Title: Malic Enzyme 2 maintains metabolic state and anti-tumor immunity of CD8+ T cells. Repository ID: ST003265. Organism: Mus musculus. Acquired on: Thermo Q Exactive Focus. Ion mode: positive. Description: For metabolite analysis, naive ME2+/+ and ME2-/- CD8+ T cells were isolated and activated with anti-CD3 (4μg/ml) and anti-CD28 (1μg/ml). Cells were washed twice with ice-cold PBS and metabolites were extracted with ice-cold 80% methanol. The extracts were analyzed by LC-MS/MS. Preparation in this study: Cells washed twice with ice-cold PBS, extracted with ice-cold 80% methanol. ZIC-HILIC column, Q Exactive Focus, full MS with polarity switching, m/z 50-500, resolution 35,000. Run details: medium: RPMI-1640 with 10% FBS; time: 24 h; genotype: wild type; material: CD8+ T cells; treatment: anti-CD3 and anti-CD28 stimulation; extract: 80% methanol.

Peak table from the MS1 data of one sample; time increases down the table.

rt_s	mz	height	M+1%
207	298.097	2.4e5	-
207	223.884	1.6e5	-
208	143.082	1.3e5	-
208	282.147	1.2e5	-
208	202.107	1.1e5	-
208	90.091	1.1e5	-
209	226.180	1.9e6	-
209	244.191	9.7e5	14
209	400.342	4.3e5	29
209	379.070	2.2e5	-
209	393.159	1.7e5	-
210	160.043	2.0e6	7
210	176.071	1.8e6	11
210	357.088	1.4e6	18
210	524.371	5.2e5	32
210	373.062	4.1e5	-
210	96.922	3.8e5	-
210	212.164	2.1e5	-
210	114.037	1.9e5	-
210	482.324	1.9e5	-
210	199.009	1.6e5	-
210	307.111	1.5e5	-
210	229.050	1.4e5	-
210	464.283	1.3e5	-
210	109.101	1.1e5	-
211	123.055	1.5e6	6
211	282.279	8.7e5	22
211	256.821	3.6e5	-
211	120.011	3.3e5	-
211	254.824	2.7e5	-
211	337.143	2.6e5	-
211	194.081	2.4e5	-
211	522.356	2.1e5	-
211	226.020	2.0e5	-
211	219.047	1.9e5	-
211	121.032	1.8e5	-
211	258.818	1.7e5	-
211	314.779	1.6e5	-
211	284.295	1.6e5	-
211	352.133	1.6e5	-
